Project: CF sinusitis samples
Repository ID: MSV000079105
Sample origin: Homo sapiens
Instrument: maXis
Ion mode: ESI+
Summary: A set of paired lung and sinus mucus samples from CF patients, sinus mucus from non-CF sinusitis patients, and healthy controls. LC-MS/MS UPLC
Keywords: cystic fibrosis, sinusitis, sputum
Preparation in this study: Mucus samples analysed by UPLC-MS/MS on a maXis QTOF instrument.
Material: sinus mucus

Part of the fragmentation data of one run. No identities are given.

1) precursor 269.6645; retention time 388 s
104.1140 46, 118.0000 45, 118.9249 45, 136.9321 51, 156.9427 40,
166.9456 52, 167.0433 67, 172.9499 49, 182.9947 41, 184.1164 40,
188.9218 93, 192.9583 100, 200.8929 51, 209.9575 50, 217.9334 43,
221.9237 48, 222.9269 54, 231.0040 49, 234.9195 53, 240.1369 51,
252.1541 48, 254.2455 57

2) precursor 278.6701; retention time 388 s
112.9904 58, 124.9985 48, 136.9311 36, 143.9971 21, 145.9333 23,
154.9430 45, 162.9475 53, 180.9603 30, 181.9972 23, 184.0753 100,
192.9573 44, 198.9601 26, 210.9686 64, 217.9363 24, 222.0238 28,
228.9788 41, 236.9444 22, 240.0293 30, 254.9651 22, 257.8875 21,
258.0452 29, 274.1152 21

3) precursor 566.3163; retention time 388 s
104.1062 100, 122.0290 22, 158.9651 21, 184.0921 25, 198.9709 25,
218.9423 23, 218.9747 22, 281.0217 22, 338.3416 23, 354.0375 26,
411.2931 26, 420.1146 25, 423.3392 22, 435.4969 23, 450.8557 23,
456.9870 21, 458.8029 22, 461.2382 46, 485.5417 21, 505.1855 22,
506.2552 22, 509.2015 21

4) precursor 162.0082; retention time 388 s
97.9592 43, 109.0281 10, 115.9701 82, 117.0658 44, 121.9169 50,
122.9475 53, 123.8429 26, 124.9728 28, 125.1174 38, 134.0993 46,
134.9400 100, 135.1052 51, 136.9426 35, 137.1639 25, 139.0091 15,
142.9827 55, 144.0712 32, 146.0858 53, 148.1075 44, 154.9867 67

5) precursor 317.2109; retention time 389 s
112.9908 81, 120.0911 48, 131.0043 52, 140.9210 54, 141.0368 62,
158.9307 50, 158.9939 52, 162.0651 56, 167.8958 55, 168.9858 50,
171.0020 48, 180.9570 55, 182.9947 58, 201.0170 63, 201.0847 56,
206.0425 68, 210.9680 100, 217.1965 56, 260.9230 49, 269.1459 51,
276.8668 68, 296.9245 52

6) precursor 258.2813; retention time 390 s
102.0932 31, 112.9954 24, 118.9207 26, 133.9823 27, 136.9356 24,
137.0264 30, 153.9700 27, 154.9406 31, 160.9321 29, 169.9263 28,
180.9265 32, 184.0705 30, 186.9057 24, 198.9176 39, 200.9306 100,
213.9560 25, 216.9309 26, 218.9407 88, 236.9126 30, 236.9451 29,
236.9953 28, 241.9475 30

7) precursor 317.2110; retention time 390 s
109.1009 43, 111.0616 42, 136.9317 100, 154.9439 48, 158.9337 48,
172.9538 56, 194.9017 84, 202.9177 42, 204.9384 51, 207.9466 45,
212.1056 43, 216.9297 46, 224.8984 43, 231.9124 52, 231.9487 42,
241.1959 45, 260.8987 67, 261.1160 54, 276.8999 48, 291.9047 48,
299.9121 43, 314.9332 44

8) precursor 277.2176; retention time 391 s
116.9299 51, 123.0800 56, 134.9425 100, 152.9559 56, 162.9379 51,
163.1488 56, 170.9656 60, 180.9423 57, 181.9033 55, 185.9030 67,
185.9301 52, 192.9063 57, 198.9499 68, 210.9189 79, 216.9356 61,
218.9276 56, 228.8734 53, 228.9427 73, 230.9435 56, 232.9227 59,
236.9524 68, 236.9800 62

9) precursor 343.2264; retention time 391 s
132.0771 61, 136.9311 100, 154.9463 79, 157.9917 56, 172.9516 50,
192.9597 62, 193.9748 52, 198.9175 48, 206.9319 57, 209.9777 62,
232.1458 73, 240.8961 92, 259.8953 53, 266.9108 50, 278.2627 63,
290.8990 62, 291.9352 49, 298.9099 49, 306.9111 73, 326.3581 49,
328.1691 49, 332.9163 50

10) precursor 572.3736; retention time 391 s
104.1087 30, 158.9136 8, 184.0750 100, 184.1299 8, 185.0758 11,
187.1588 9, 203.1474 9, 233.1703 23, 247.9639 13, 259.1843 32,
260.1858 8, 261.1621 37, 358.6509 8, 392.9521 8, 444.8162 8,
474.1633 8, 502.3312 12, 508.2752 9, 511.2874 8, 554.3705 11,
562.2702 12, 572.3736 14

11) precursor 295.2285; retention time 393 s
104.1087 44, 105.0727 29, 112.9921 49, 124.9989 41, 130.0243 30,
136.9318 100, 140.9163 38, 154.9407 37, 154.9644 26, 162.9455 37,
163.0238 27, 163.9480 27, 166.0609 26, 180.9586 55, 184.0747 56,
185.0980 30, 192.9598 69, 198.9697 41, 210.9699 42, 233.9809 29,
252.9163 26, 260.9187 26

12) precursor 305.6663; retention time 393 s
117.0759 60, 120.0895 68, 123.1175 54, 131.0886 100, 131.9582 56,
132.0885 55, 145.1062 62, 149.0973 68, 152.0351 73, 158.0392 57,
162.0271 58, 162.9440 61, 176.1569 55, 178.9972 62, 184.0806 66,
201.1299 55, 210.9709 56, 224.8954 62, 239.1602 58, 244.9191 55,
244.9659 64, 259.1355 59
